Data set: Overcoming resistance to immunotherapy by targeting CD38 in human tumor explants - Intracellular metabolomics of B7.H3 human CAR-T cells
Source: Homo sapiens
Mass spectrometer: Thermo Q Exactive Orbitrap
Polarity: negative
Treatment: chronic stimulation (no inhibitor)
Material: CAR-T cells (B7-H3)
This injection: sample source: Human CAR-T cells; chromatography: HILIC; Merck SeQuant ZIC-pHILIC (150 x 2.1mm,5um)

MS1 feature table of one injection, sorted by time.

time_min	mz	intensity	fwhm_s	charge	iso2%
10.94	361.007	8.5e5	12	1	-
10.94	213.051	6.4e5	9	-	-
10.94	288.949	5.3e5	16	-	-
10.94	174.947	4.8e5	16	-	-
10.94	257.041	4.3e5	12	-	-
10.94	78.959	4.2e5	20	-	-
10.94	367.105	3.8e5	8	-	-
10.94	259.045	3.4e5	16	-	-
10.94	243.014	2.8e5	16	-	-
10.94	151.051	2.5e5	13	-	-
10.94	123.056	2.2e5	16	-	-
10.94	549.937	2.1e5	15	-	-
10.94	392.903	2.1e5	14	-	-
10.94	154.014	1.7e5	72	-	-
10.94	112.040	1.7e5	31	-	-
10.94	609.963	1.4e5	11	-	-
10.96	142.998	1.3e6	12	1	-
10.96	461.057	5.6e5	12	1	-
10.96	259.022	5.1e5	20	-	-
10.96	124.988	4.9e5	12	-	-
10.96	558.911	4.7e5	17	-	-
10.96	140.983	4.7e5	11	-	-
10.96	527.973	4.3e5	8	-	-
10.96	527.008	3.4e5	11	-	-
10.96	321.046	2.9e5	27	-	-
10.96	516.972	2.8e5	11	-	-
10.96	210.972	2.7e5	21	-	-
10.96	136.040	2.5e5	22	-	-
10.96	360.010	2.3e5	11	-	-
10.96	252.924	2.1e5	13	-	-
10.96	229.035	2.0e5	29	-	-
10.96	295.054	2.0e5	15	-	-
10.96	194.905	1.7e5	21	-	-
10.96	170.997	1.6e5	20	-	-
10.96	282.993	1.6e5	16	-	-
10.96	198.004	1.5e5	21	-	-
10.96	583.966	1.5e5	12	-	-
10.96	270.938	1.4e5	21	-	-
10.97	445.053	8.2e5	11	-	-
10.97	141.019	4.8e5	16	-	-
10.97	278.951	3.4e5	20	-	-
10.97	293.051	3.3e5	21	-	-
10.97	297.025	1.9e5	15	-	-
10.97	234.913	1.7e5	14	-	-
10.97	371.538	1.5e5	11	-	-
10.99	213.040	3.4e5	13	-	-
10.99	316.078	2.0e5	12	-	-
10.99	421.062	1.8e5	14	-	-
10.99	279.035	1.8e5	18	-	-
10.99	162.960	1.7e5	25	-	-
10.99	287.953	1.5e5	15	-	-
11.01	185.009	1.2e6	13	1	-
11.01	367.051	3.3e5	12	-	-
11.01	465.088	2.6e5	8	-	-
11.01	289.032	2.5e5	12	-	-
11.03	201.004	9.0e5	10	-	-
11.03	257.030	6.3e5	14	-	-
11.03	247.045	5.3e5	26	-	-
11.03	335.073	4.4e5	34	-	-
11.03	266.087	3.4e5	10	-	-
11.03	307.030	2.6e5	16	-	-
11.03	186.004	2.4e5	9	-	-
11.03	201.040	2.3e5	14	-	-
11.03	195.029	2.3e5	16	-	-
11.03	281.051	2.1e5	19	-	-
11.03	380.063	1.9e5	17	-	-
11.03	249.061	1.9e5	14	-	-
11.03	298.913	1.7e5	28	-	-
11.05	146.993	7.1e5	6	-	-
11.05	273.025	5.8e5	13	-	-
11.05	477.068	5.4e5	9	1	-
11.05	395.063	5.3e5	13	-	-
11.05	336.898	3.4e5	22	-	-
11.05	344.073	2.7e5	13	-	-
11.05	181.025	2.7e5	8	-	-
11.05	270.025	2.4e5	9	-	-
11.05	284.040	1.8e5	23	-	-
11.05	259.056	1.8e5	10	-	-
11.05	553.078	1.5e5	7	-	-
11.07	88.988	7.2e5	45	-	-
11.07	466.942	4.6e5	8	-	-
11.07	149.009	4.5e5	10	-	-
11.07	389.967	4.1e5	7	-	-
11.07	118.014	2.3e5	12	-	-
11.07	197.009	1.6e5	17	-	-
11.07	465.946	1.6e5	5	-	-
11.09	425.038	1.2e6	5	-	-
11.09	395.027	5.8e5	8	-	-
11.09	406.031	5.7e5	7	-	-
11.09	335.157	5.3e5	15	-	-
11.09	305.062	4.7e5	9	-	-
11.11	392.015	1.2e6	13	-	-
11.11	135.024	8.5e5	6	-	-
11.11	328.936	2.8e5	12	-	-
11.11	349.021	2.4e5	15	-	-
11.11	207.003	1.7e5	8	-	-
11.11	346.947	1.5e5	6	-	-
11.13	72.993	2.8e5	16	-	-
11.13	735.988	2.4e5	12	-	-
11.13	321.026	2.3e5	12	-	-
11.13	257.924	1.9e5	27	-	-
11.13	213.003	1.8e5	7	-	-
11.13	510.949	1.7e5	7	-	-
11.13	311.061	1.6e5	14	-	-
11.15	402.994	6.4e5	12	-	-
11.15	135.021	3.5e5	20	-	-
11.15	282.019	2.4e5	14	-	-
11.15	229.999	1.9e5	22	-	-
11.17	135.036	7.1e5	17	-	-
11.17	378.036	4.7e5	15	-	-
11.17	135.073	3.4e5	9	-	-
11.17	89.006	2.2e5	10	-	-
11.17	135.013	2.1e5	5	-	-
11.17	87.045	1.8e5	8	-	-
11.17	160.030	1.5e5	17	-	-
11.17	367.486	1.5e5	7	-	-
11.19	350.041	7.6e5	22	-	-
11.19	479.107	4.7e5	17	-	-
11.19	352.040	3.7e5	17	-	-
11.19	667.023	1.8e5	14	-	-
11.19	526.996	1.7e5	9	-	-
11.19	312.992	1.7e5	20	-	-
11.19	390.953	1.7e5	16	-	-
11.19	466.986	1.6e5	12	-	-
11.19	280.055	1.5e5	15	-	-
11.19	94.993	1.5e5	20	-	-
11.19	199.170	1.4e5	104	-	-
11.21	117.019	8.4e5	39	-	-
11.21	134.047	8.2e5	37	-	-
11.21	219.175	5.7e5	462	-	-
11.21	452.992	5.1e5	13	-	-
11.21	306.051	4.9e5	12	-	-
11.21	161.026	3.8e5	26	-	-
11.21	278.056	3.7e5	15	-	-
11.21	445.003	3.6e5	14	-	-
11.21	172.985	2.3e5	17	-	-
11.21	294.082	2.2e5	13	-	-
11.21	244.970	2.1e5	19	-	-
11.21	250.978	2.1e5	37	-	-
11.21	306.939	2.0e5	17	-	-
11.21	710.988	1.8e5	15	-	-
11.21	562.975	1.5e5	15	-	-
11.23	84.009	6.7e5	350	-	-
11.23	105.757	4.3e5	15	-	-
11.23	474.974	4.1e5	14	-	-
11.23	689.006	3.3e5	12	-	-
11.23	422.002	2.6e5	12	-	-
11.23	423.253	2.6e5	15	-	-
11.23	115.076	2.4e5	48	-	-
11.23	290.099	2.3e5	36	-	-
11.23	125.900	2.2e5	14	-	-
11.23	328.031	1.9e5	14	-	-
11.23	208.046	1.9e5	13	-	-
11.23	422.785	1.8e5	13	-	-
11.23	172.025	1.7e5	8	-	-
11.23	326.960	1.6e5	12	-	-
11.25	95.980	1.3e6	256	-	-
11.25	534.968	2.8e5	13	-	-
11.25	423.068	2.6e5	13	-	-
11.25	77.969	2.0e5	8	-	-
11.25	422.793	1.9e5	10	-	-
11.25	554.080	1.8e5	22	-	-
11.25	312.984	1.4e5	21	-	-
11.27	238.007	5.2e5	40	-	-
11.27	135.012	2.1e5	12	-	-
11.27	496.955	1.8e5	9	-	-
11.27	227.201	1.7e5	15	-	-
11.27	592.087	1.5e5	8	-	-
11.27	422.924	1.4e5	7	-	-
11.27	148.040	1.4e5	9	-	-
11.28	96.977	1.1e6	65	-	-
11.28	338.072	8.6e5	16	1	-
11.28	93.034	2.8e5	385	-	-
11.28	174.954	2.4e5	47	-	-
11.28	381.047	2.3e5	20	-	-
11.28	500.999	2.2e5	17	-	-
11.28	176.020	2.0e5	9	-	-
11.28	240.999	1.7e5	20	-	-
11.28	364.071	1.5e5	13	-	-
11.28	380.063	1.5e5	14	-	-
11.28	423.111	1.4e5	12	-	-
11.30	309.991	1.1e6	30	-	-
11.30	291.083	5.2e5	13	-	-
11.30	392.027	2.7e5	7	-	-
11.32	480.981	4.3e5	24	-	-
11.32	362.050	2.6e5	10	-	-
11.32	104.035	1.9e5	9	-	-
11.32	571.090	1.6e5	6	-	-
11.32	135.017	1.5e5	9	-	-
11.34	313.019	3.5e5	9	-	-
11.34	233.010	2.4e5	20	-	-
11.36	377.016	1.5e5	11	-	-
11.36	140.982	1.4e5	26	-	-
11.38	333.057	3.0e5	12	-	-
11.38	255.014	1.7e5	14	-	-
11.40	179.019	3.0e5	12	-	-
11.40	290.970	1.7e5	30	-	-
11.42	259.022	9.4e5	12	-	-
11.42	387.969	6.6e5	25	-	-
11.42	466.942	4.7e5	23	1	-
